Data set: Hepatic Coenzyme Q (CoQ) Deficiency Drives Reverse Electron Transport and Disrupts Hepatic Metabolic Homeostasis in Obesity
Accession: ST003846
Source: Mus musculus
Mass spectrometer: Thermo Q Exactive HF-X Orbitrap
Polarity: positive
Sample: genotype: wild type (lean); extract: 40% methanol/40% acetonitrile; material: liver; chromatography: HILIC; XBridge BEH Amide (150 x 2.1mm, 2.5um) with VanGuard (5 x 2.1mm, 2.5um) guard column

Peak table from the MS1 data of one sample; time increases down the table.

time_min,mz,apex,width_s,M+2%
7.51,172.170,2.1e4,37,-
7.54,247.129,1.1e5,9,-
7.54,360.124,6.1e4,9,-
7.54,280.007,4.5e4,13,-
7.54,343.004,3.4e4,42,-
7.54,342.114,2.6e4,9,-
7.56,276.940,1.0e5,46,-
7.56,358.368,5.7e4,115,-
7.56,252.940,2.6e4,10,-
7.56,225.016,2.5e4,8,-
7.58,233.150,1.5e5,7,-
7.58,407.117,4.3e4,8,-
7.58,253.015,3.9e4,8,-
7.58,252.993,3.9e4,8,-
7.58,190.119,3.2e4,8,-
7.58,274.975,2.9e4,10,-
7.58,80.050,2.3e4,68,-
7.58,181.009,2.3e4,8,-
7.58,172.989,1.9e4,34,-
7.60,268.894,3.4e4,11,-
7.60,318.065,2.5e4,9,-
7.60,279.102,2.2e4,42,-
7.60,214.896,1.8e4,77,-
7.63,220.106,1.3e5,7,-
7.63,154.134,1.0e5,9,-
7.63,185.033,7.5e4,19,-
7.63,168.946,6.1e4,15,-
7.63,274.910,3.2e4,10,-
7.63,306.050,2.9e4,10,-
7.63,286.943,2.7e4,9,-
7.63,278.106,2.5e4,11,-
7.63,247.982,2.3e4,7,-
7.63,122.970,2.1e4,38,-
7.63,220.181,1.8e4,15,-
7.65,150.014,1.6e5,10,-
7.65,202.922,6.3e4,12,-
7.65,144.928,5.1e4,12,-
7.65,162.929,4.8e4,14,-
7.65,244.932,4.6e4,12,-
7.65,204.018,4.1e4,11,-
7.65,205.972,3.8e4,9,-
7.65,171.996,3.3e4,7,-
7.65,226.000,3.2e4,9,-
7.65,144.951,3.0e4,10,-
7.65,255.978,3.0e4,9,-
7.65,159.996,2.8e4,7,-
7.65,164.991,2.7e4,36,-
7.65,302.974,2.6e4,10,-
7.65,310.904,2.6e4,12,-
7.65,277.038,2.3e4,7,-
7.65,144.066,2.3e4,20,-
7.65,351.099,2.2e4,7,-
7.65,293.103,1.9e4,7,-
7.68,212.897,8.1e4,83,-
7.68,145.015,2.4e4,25,-
7.70,304.139,2.1e5,8,-
7.70,290.160,1.3e5,14,-
7.70,260.149,2.4e4,7,-
7.72,130.087,4.3e4,10,-
7.72,397.124,4.3e4,8,-
7.72,387.052,3.5e4,7,-
7.72,325.113,2.3e4,31,-
7.72,353.191,2.2e4,5,-
7.74,517.130,1.0e5,8,-
7.74,120.066,1.0e5,8,-
7.74,430.162,8.2e4,12,-
7.74,189.087,7.6e4,9,-
7.74,283.084,4.6e4,22,-
7.74,315.985,3.1e4,9,-
7.74,185.959,2.2e4,35,-
7.76,453.101,2.3e5,7,-
7.76,431.119,2.2e5,7,-
7.76,475.083,1.9e5,7,-
7.76,497.065,1.8e5,7,-
7.76,712.121,1.1e5,7,-
7.76,734.103,1.0e5,7,-
7.76,245.107,9.2e4,24,-
7.76,314.031,8.5e4,9,-
7.76,690.139,6.5e4,5,-
7.76,615.584,6.4e4,5,-
7.76,220.957,6.2e4,11,-
7.76,173.021,5.9e4,8,-
7.76,98.985,5.2e4,8,-
7.76,275.992,5.1e4,9,-
7.76,668.158,4.5e4,5,-
7.76,295.037,4.2e4,8,-
7.76,469.067,4.2e4,5,-
7.76,336.013,3.8e4,9,-
7.76,186.088,3.5e4,7,-
7.76,491.049,3.3e4,7,-
7.76,282.009,3.2e4,8,-
7.76,250.942,3.0e4,48,-
7.76,261.102,2.8e4,12,-
7.76,244.075,2.6e4,19,-
7.76,229.119,2.5e4,8,-
7.76,224.095,2.2e4,23,-
7.76,243.134,2.2e4,23,-
7.76,90.056,2.1e4,27,-
7.76,357.995,2.1e4,8,-
7.76,304.939,2.1e4,8,-
7.76,164.930,2.1e4,8,-
7.76,272.021,2.0e4,9,-
7.76,292.127,1.9e4,13,-
7.76,128.071,1.8e4,41,-
7.76,381.957,1.8e4,9,-
7.79,254.019,1.7e5,7,-
7.79,176.993,1.7e5,8,-
7.79,254.010,7.8e4,9,-
7.79,242.115,7.7e4,7,-
7.79,400.133,7.7e4,8,-
7.79,288.144,7.0e4,15,-
7.79,264.097,6.6e4,5,-
7.79,291.155,4.3e4,12,-
7.79,342.030,2.6e4,9,-
7.79,457.161,2.5e4,13,-
7.79,263.056,2.4e4,13,-
7.79,334.137,2.3e4,11,-
7.79,330.098,2.2e4,18,-
7.79,346.186,2.2e4,11,-
7.79,402.098,1.9e4,32,-
7.79,360.128,1.9e4,21,-
7.79,228.027,1.9e4,9,-
7.79,344.114,1.9e4,9,-
7.79,395.196,1.8e4,16,-
7.79,230.096,1.8e4,7,-
7.81,365.106,2.3e5,11,-
7.81,172.061,1.8e5,11,-
7.81,302.160,1.2e5,8,-
7.81,386.125,6.9e4,16,-
7.81,281.049,6.8e4,13,-
7.81,378.151,6.0e4,11,-
7.81,276.001,5.8e4,9,-
7.81,239.002,4.4e4,20,-
7.81,476.052,4.3e4,8,-
7.81,401.215,3.5e4,13,-
7.81,501.199,2.9e4,11,-
7.81,256.017,2.3e4,9,-
7.81,448.053,2.2e4,5,-
7.81,287.092,2.1e4,26,-
7.81,315.087,2.1e4,29,-
7.81,277.072,1.9e4,19,-
7.83,248.095,1.4e5,11,-
7.83,407.111,8.1e4,9,-
7.83,136.062,6.2e4,12,-
7.83,293.084,5.3e4,7,-
7.83,381.080,5.1e4,12,-
7.83,360.150,4.9e4,26,-
7.83,134.081,3.2e4,7,-
7.83,289.072,3.0e4,26,-
7.83,274.024,3.0e4,11,-
7.83,400.036,2.5e4,7,-
7.83,422.018,2.4e4,5,-
7.83,470.035,2.0e4,7,-
7.85,239.014,1.9e5,11,-
7.85,234.035,3.2e4,11,-
7.85,276.961,1.8e4,9,-
7.88,369.214,3.9e4,30,-
7.88,379.023,2.8e4,7,-
7.88,179.035,2.7e4,16,-
7.88,348.086,2.2e4,8,-
7.88,429.093,1.9e4,9,-
7.90,162.998,1.2e5,7,-
7.90,210.899,9.8e4,81,-
7.90,265.116,5.9e4,66,-
7.90,198.008,3.5e4,9,-
7.90,238.984,2.6e4,7,-
7.90,324.920,1.8e4,5,-
7.92,184.980,1.8e5,7,-
7.92,224.972,8.9e4,8,-
7.92,279.039,5.4e4,7,-
7.92,393.298,5.0e4,85,-
7.92,383.116,4.7e4,5,-
7.92,217.155,4.5e4,11,-
7.92,290.944,4.2e4,7,-
7.92,219.027,3.9e4,7,-
7.92,301.021,2.5e4,7,-
7.92,284.927,2.4e4,7,-
7.92,260.966,2.1e4,8,-
7.92,229.034,2.0e4,26,-
7.92,316.189,1.9e4,26,-
7.95,187.012,6.6e4,81,-
7.95,335.126,4.8e4,30,-
7.95,259.010,3.9e4,7,-
7.95,152.949,2.3e4,47,-
7.97,148.061,1.7e5,8,-
7.97,322.107,1.3e5,9,-
7.97,344.089,2.7e4,8,-
7.99,234.918,1.9e5,24,-
7.99,162.009,7.2e4,76,-
7.99,308.886,2.0e4,18,-
8.01,130.159,9.3e4,140,-
8.01,144.928,7.6e4,24,-
8.04,320.171,1.2e5,9,-
8.04,220.067,8.9e4,11,-
8.04,242.049,3.1e4,8,-
8.04,304.139,3.0e4,8,-
8.04,318.900,2.9e4,19,-
8.04,574.095,2.9e4,9,-
8.04,326.031,2.0e4,9,-
8.04,250.949,1.8e4,18,-
